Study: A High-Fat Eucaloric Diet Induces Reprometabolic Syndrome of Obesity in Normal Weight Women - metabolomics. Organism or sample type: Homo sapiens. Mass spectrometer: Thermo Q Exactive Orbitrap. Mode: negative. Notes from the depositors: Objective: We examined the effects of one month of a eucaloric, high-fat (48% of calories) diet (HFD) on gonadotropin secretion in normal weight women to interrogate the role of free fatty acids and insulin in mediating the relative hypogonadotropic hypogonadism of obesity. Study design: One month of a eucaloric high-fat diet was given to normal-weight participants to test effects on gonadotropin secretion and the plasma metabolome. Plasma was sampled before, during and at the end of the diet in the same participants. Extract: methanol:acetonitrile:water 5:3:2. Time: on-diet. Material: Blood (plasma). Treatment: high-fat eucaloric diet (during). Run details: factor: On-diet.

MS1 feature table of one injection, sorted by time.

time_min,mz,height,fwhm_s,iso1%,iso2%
0.66,261.059,5.8e4,4,-,-
0.66,132.065,5.0e4,2,-,-
0.66,417.060,3.5e4,1,-,-
0.66,367.105,4.6e5,2,10,-
0.66,115.050,4.3e5,2,-,-
0.66,206.103,4.2e5,1,-,-
0.66,340.162,2.1e5,2,-,-
0.66,306.167,1.9e5,2,-,-
0.66,151.039,1.5e5,2,-,-
0.66,151.060,1.4e5,2,-,-
0.66,196.074,1.3e5,2,-,-
0.66,153.016,1.2e5,5,-,-
0.66,366.109,1.1e5,2,-,-
0.66,176.092,9.7e4,1,-,-
0.66,142.050,9.5e4,2,-,-
0.66,162.076,6.2e4,3,-,-
0.66,400.183,6.1e4,1,-,-
0.66,152.046,6.0e4,2,-,-
0.66,258.075,5.7e4,2,-,-
0.66,171.946,4.6e4,5,-,-
0.66,237.015,3.9e4,6,-,-
0.66,200.054,2.8e4,3,-,-
0.67,199.037,1.4e5,1,-,-
0.67,222.098,1.1e5,2,-,-
0.67,173.092,3.4e5,2,-,-
0.67,134.027,2.2e5,1,-,-
0.67,151.025,1.7e5,2,-,-
0.67,137.023,6.7e4,2,-,-
0.67,182.045,6.4e4,1,-,-
0.67,183.102,3.5e4,3,-,-
0.67,245.028,1.8e4,3,-,-
0.68,128.070,4.5e5,1,-,-
0.68,263.104,4.2e5,1,-,-
0.68,203.001,3.1e5,1,-,-
0.68,279.039,2.0e5,1,-,-
0.68,310.151,1.5e5,2,-,-
0.68,157.086,1.5e5,1,-,-
0.68,159.102,1.4e5,1,-,-
0.68,143.070,1.4e5,2,-,-
0.68,156.894,1.1e5,54,-,-
0.68,202.048,1.0e5,1,-,-
0.68,140.009,8.9e4,2,-,-
0.68,117.067,8.2e4,1,-,-
0.68,334.126,7.0e4,2,-,-
0.68,150.038,5.4e4,1,-,-
0.68,169.086,4.8e4,2,-,-
0.68,238.025,4.5e4,2,-,-
0.68,467.064,4.3e4,1,-,-
0.68,205.052,3.6e4,3,-,-
0.68,127.075,2.8e4,5,-,-
0.68,171.077,2.1e4,7,-,-
0.69,115.075,3.6e5,6,-,-
0.69,100.932,2.8e5,5,-,-
0.69,101.059,1.8e5,9,-,-
0.69,171.102,1.2e5,2,-,-
0.69,201.038,6.8e4,5,-,-
0.69,121.030,5.3e4,4,-,-
0.69,161.099,4.6e4,9,-,-
0.69,134.046,3.0e4,3,-,-
0.69,130.943,3.2e5,4,-,-
0.69,143.915,1.9e5,6,-,-
0.69,283.994,1.6e5,9,-,-
0.69,116.971,8.2e4,5,-,-
0.69,283.030,5.2e4,3,-,-
0.69,94.924,4.6e4,5,-,-
0.69,142.995,3.8e4,6,-,-
0.69,118.968,3.6e4,4,-,-
0.69,313.053,3.2e4,5,-,-
0.69,93.000,3.2e4,5,-,-
0.69,131.943,3.2e4,4,-,-
0.69,159.938,2.9e4,5,-,-
0.69,178.972,2.8e4,6,-,-
0.69,133.040,2.7e4,5,-,-
0.69,144.915,2.6e4,6,-,-
0.69,125.071,2.5e4,6,-,-
0.69,108.055,2.2e4,7,-,-
0.69,139.000,1.9e4,2,-,-
0.69,183.077,1.9e4,7,-,-
0.70,321.966,1.3e5,5,-,-
0.70,288.001,1.1e5,9,-,-
0.70,160.935,9.9e4,5,-,-
0.70,105.044,5.5e4,6,-,-
0.70,171.047,5.3e4,4,-,-
0.70,156.022,4.4e4,3,-,-
0.70,323.963,4.0e4,5,-,-
0.70,319.008,3.4e4,4,-,-
0.70,99.055,3.3e4,8,-,-
0.70,441.059,3.1e4,3,-,-
0.70,176.993,2.8e4,3,-,-
0.70,294.994,2.8e4,2,-,-
0.70,128.971,2.7e4,3,-,-
0.70,101.932,2.6e4,4,-,-
0.70,382.980,2.5e4,7,-,-
0.70,132.945,2.3e4,5,-,-
0.70,347.014,2.1e4,4,-,-
0.70,342.998,1.8e4,9,-,-
0.70,285.973,1.7e4,3,-,-
0.70,236.065,1.6e4,3,-,-
0.71,171.138,3.4e4,19,-,-
0.72,381.978,1.9e5,10,-,-
